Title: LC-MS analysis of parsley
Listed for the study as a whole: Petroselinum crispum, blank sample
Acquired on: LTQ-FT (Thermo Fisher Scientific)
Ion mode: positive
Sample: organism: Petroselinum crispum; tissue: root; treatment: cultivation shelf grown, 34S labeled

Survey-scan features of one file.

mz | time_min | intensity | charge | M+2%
614.313 | 84.05 | 2.8e4 | - | -
614.295 | 84.14 | 2.8e4 | - | -
970.543 | 84.23 | 5.5e4 | 1 | -
625.207 | 84.41 | 6.0e4 | 1 | 9
480.308 | 84.57 | 7.7e4 | 1 | -
614.302 | 84.57 | 3.2e4 | - | -
614.312 | 84.68 | 2.7e4 | - | -
614.298 | 84.79 | 2.8e4 | - | -
450.269 | 84.85 | 5.7e4 | 1 | -
897.526 | 84.85 | 5.6e4 | 1 | -
747.469 | 84.85 | 2.9e4 | - | -
431.256 | 84.85 | 2.7e4 | - | -
466.293 | 84.91 | 3.1e4 | 1 | -
614.339 | 84.91 | 2.9e4 | - | -
771.481 | 84.99 | 4.0e4 | 1 | -
645.436 | 84.99 | 2.9e4 | 1 | -
614.305 | 85.02 | 3.3e4 | - | -
345.244 | 85.02 | 3.1e4 | - | -
691.093 | 85.02 | 2.8e4 | - | -
614.315 | 85.14 | 3.9e4 | - | -
691.100 | 85.14 | 3.5e4 | - | -
552.885 | 85.14 | 3.3e4 | - | -
359.233 | 85.14 | 2.7e4 | 1 | -
1103.782 | 85.19 | 3.1e4 | - | -
343.231 | 85.22 | 6.0e4 | 1 | 12
685.446 | 85.22 | 5.7e4 | 1 | 9
691.111 | 85.22 | 4.3e4 | - | -
552.895 | 85.22 | 4.2e4 | - | -
344.235 | 85.22 | 2.7e4 | 1 | -
359.233 | 85.25 | 2.8e4 | 1 | -
691.134 | 85.31 | 3.0e4 | - | -
614.327 | 85.37 | 3.9e4 | - | -
552.901 | 85.46 | 3.4e4 | - | -
327.271 | 85.46 | 2.7e4 | - | -
337.274 | 85.60 | 7.8e4 | - | -
451.284 | 85.60 | 7.5e4 | 1 | -
614.323 | 85.60 | 4.1e4 | - | -
552.893 | 85.60 | 3.6e4 | - | -
233.044 | 85.63 | 3.9e4 | - | -
614.315 | 85.65 | 4.3e4 | - | -
552.885 | 85.65 | 3.6e4 | - | -
552.877 | 85.70 | 3.5e4 | - | -
517.337 | 85.73 | 4.0e4 | 1 | -
355.284 | 85.73 | 3.6e4 | - | -
614.339 | 85.75 | 4.7e4 | - | -
539.319 | 85.78 | 4.3e4 | 1 | -
534.363 | 85.80 | 9.1e4 | 1 | -
499.326 | 85.80 | 7.0e4 | 1 | -
614.347 | 85.80 | 6.8e4 | - | -
789.862 | 85.80 | 3.7e4 | - | -
614.318 | 85.87 | 7.2e4 | - | -
394.924 | 85.87 | 3.1e4 | - | -
962.244 | 85.90 | 7.5e4 | - | -
843.097 | 85.90 | 6.6e4 | - | -
614.306 | 85.90 | 6.5e4 | - | -
967.424 | 85.90 | 6.2e4 | - | -
552.878 | 85.90 | 5.8e4 | - | -
691.093 | 85.90 | 5.8e4 | - | -
232.036 | 85.90 | 5.3e4 | - | -
502.618 | 85.90 | 3.9e4 | - | -
259.047 | 85.90 | 3.9e4 | - | -
846.074 | 85.90 | 3.5e4 | - | -
394.916 | 85.90 | 3.3e4 | - | -
480.490 | 85.90 | 3.1e4 | - | -
771.227 | 85.90 | 3.0e4 | - | -
517.717 | 85.92 | 9.2e4 | - | -
750.206 | 85.92 | 6.9e4 | - | -
562.953 | 85.92 | 6.8e4 | - | -
218.021 | 85.92 | 6.8e4 | - | -
747.087 | 85.92 | 5.7e4 | - | -
612.646 | 85.92 | 5.0e4 | - | -
789.845 | 85.92 | 4.8e4 | - | -
518.463 | 85.92 | 4.6e4 | - | -
613.692 | 85.92 | 3.8e4 | - | -
612.191 | 85.92 | 3.4e4 | - | -
519.588 | 85.92 | 3.3e4 | - | -
346.165 | 85.92 | 3.3e4 | - | -
671.961 | 85.92 | 3.2e4 | - | -
966.124 | 85.92 | 3.0e4 | - | -
482.102 | 85.92 | 2.9e4 | - | -
623.188 | 85.92 | 2.8e4 | - | -
845.080 | 85.92 | 2.7e4 | - | -
691.118 | 85.94 | 7.8e4 | - | -
621.183 | 85.94 | 7.2e4 | - | -
629.167 | 85.94 | 5.8e4 | - | -
502.639 | 85.94 | 4.0e4 | - | -
502.643 | 85.94 | 3.9e4 | - | -
789.860 | 85.94 | 3.7e4 | - | -
339.063 | 85.94 | 3.4e4 | - | -
518.838 | 85.94 | 3.3e4 | - | -
614.327 | 85.97 | 1.1e5 | - | -
770.229 | 85.97 | 1.0e5 | 2 | -
552.896 | 85.97 | 9.1e4 | - | -
691.107 | 85.97 | 8.9e4 | - | -
519.212 | 85.97 | 8.4e4 | - | -
964.827 | 85.97 | 8.3e4 | - | -
618.233 | 85.97 | 7.7e4 | - | -
562.073 | 85.97 | 6.8e4 | - | -
516.972 | 85.97 | 6.8e4 | - | -
614.742 | 85.97 | 6.3e4 | - | -
502.630 | 85.97 | 6.0e4 | - | -
959.674 | 85.97 | 5.7e4 | - | -
561.195 | 85.97 | 5.5e4 | - | -
258.040 | 85.97 | 5.3e4 | - | -
1382.188 | 85.97 | 5.2e4 | - | -
560.320 | 85.97 | 5.0e4 | - | -
675.752 | 85.97 | 4.9e4 | - | -
673.220 | 85.97 | 4.9e4 | - | -
1122.358 | 85.97 | 4.8e4 | - | -
748.643 | 85.97 | 4.7e4 | - | -
563.837 | 85.97 | 4.5e4 | - | -
394.928 | 85.97 | 4.4e4 | - | -
481.134 | 85.97 | 4.2e4 | - | -
610.564 | 85.97 | 4.2e4 | - | -
460.749 | 85.97 | 4.1e4 | - | -
218.020 | 85.97 | 3.9e4 | - | -
839.160 | 85.97 | 3.9e4 | - | -
425.306 | 85.97 | 3.8e4 | - | -
921.477 | 85.97 | 3.7e4 | - | -
483.724 | 85.97 | 3.7e4 | - | -
518.090 | 85.97 | 3.6e4 | - | -
847.072 | 85.97 | 3.5e4 | - | -
1348.917 | 85.97 | 3.2e4 | - | -
694.259 | 85.97 | 3.0e4 | 2 | -
1354.001 | 85.97 | 3.0e4 | - | -
481.779 | 85.97 | 2.8e4 | - | -
615.796 | 85.97 | 2.8e4 | - | -
234.047 | 85.99 | 6.9e4 | 1 | -
1124.113 | 85.99 | 6.0e4 | - | -
1120.608 | 85.99 | 6.0e4 | - | -
274.071 | 85.99 | 5.8e4 | 1 | -
677.025 | 85.99 | 5.0e4 | - | -
498.629 | 85.99 | 4.6e4 | 2 | -
1127.640 | 85.99 | 4.6e4 | - | -
301.102 | 85.99 | 4.5e4 | 1 | -
1105.765 | 85.99 | 3.9e4 | - | -
1125.874 | 85.99 | 3.5e4 | - | -
1343.876 | 85.99 | 2.9e4 | - | -
614.338 | 86.02 | 7.6e4 | - | -
552.905 | 86.02 | 6.3e4 | - | -
346.165 | 86.02 | 3.1e4 | - | -
337.274 | 86.04 | 5.3e4 | - | -
619.237 | 86.04 | 3.5e4 | - | -
612.693 | 86.04 | 2.8e4 | - | -
614.317 | 86.07 | 7.5e4 | - | -
218.021 | 86.07 | 6.8e4 | - | -
552.886 | 86.07 | 6.2e4 | - | -
627.667 | 86.07 | 3.6e4 | - | -
481.311 | 86.07 | 3.4e4 | - | -
394.923 | 86.07 | 2.8e4 | - | -
301.102 | 86.09 | 3.4e4 | 1 | -
563.227 | 86.09 | 3.1e4 | - | -
614.351 | 86.11 | 5.8e4 | - | -
552.921 | 86.11 | 5.0e4 | - | -
691.145 | 86.11 | 4.9e4 | - | -
480.308 | 86.14 | 1.0e5 | - | -
232.037 | 86.14 | 4.0e4 | - | -
343.238 | 86.58 | 3.4e4 | 1 | -
614.372 | 86.73 | 5.9e4 | - | -
552.944 | 86.73 | 4.0e4 | - | -
568.646 | 86.73 | 3.0e4 | - | -
1042.469 | 86.76 | 1.1e5 | 1 | -
587.420 | 86.76 | 8.0e4 | - | -
545.362 | 86.76 | 3.7e4 | 1 | -
605.431 | 86.78 | 8.8e4 | 1 | -
614.346 | 86.78 | 7.5e4 | - | -
691.174 | 86.78 | 3.5e4 | - | -
244.060 | 86.81 | 1.2e5 | - | -
204.036 | 86.81 | 6.7e4 | - | -
508.357 | 86.81 | 6.5e4 | - | -
761.550 | 86.81 | 5.0e4 | - | -
585.214 | 86.81 | 3.1e4 | 1 | -
568.145 | 86.83 | 3.8e4 | - | -
351.520 | 86.83 | 3.2e4 | - | -
471.344 | 86.83 | 2.9e4 | - | -
394.950 | 86.85 | 6.9e4 | - | -
921.518 | 86.85 | 6.1e4 | - | -
789.884 | 86.87 | 8.6e4 | - | -
496.340 | 86.87 | 6.7e4 | - | -
695.204 | 86.87 | 6.7e4 | 2 | -
614.398 | 86.87 | 5.6e4 | - | -
425.332 | 86.87 | 5.5e4 | - | -
954.674 | 86.87 | 5.1e4 | - | -
552.891 | 86.89 | 1.2e5 | - | -
691.106 | 86.89 | 1.2e5 | - | -
394.925 | 86.89 | 6.7e4 | - | -
368.598 | 86.89 | 4.8e4 | - | -
604.476 | 86.89 | 4.3e4 | - | -
567.394 | 86.91 | 1.2e5 | - | -
266.190 | 86.91 | 5.4e4 | - | -
471.267 | 86.91 | 4.9e4 | - | -
544.365 | 86.94 | 6.8e4 | - | -
622.404 | 86.94 | 6.7e4 | - | -
471.345 | 86.94 | 6.6e4 | - | -
921.474 | 86.94 | 4.7e4 | - | -
681.504 | 86.94 | 4.7e4 | - | -
449.266 | 86.94 | 4.3e4 | - | -
394.942 | 86.96 | 1.1e5 | - | -
915.657 | 86.96 | 8.8e4 | - | -
896.644 | 86.96 | 8.7e4 | - | -
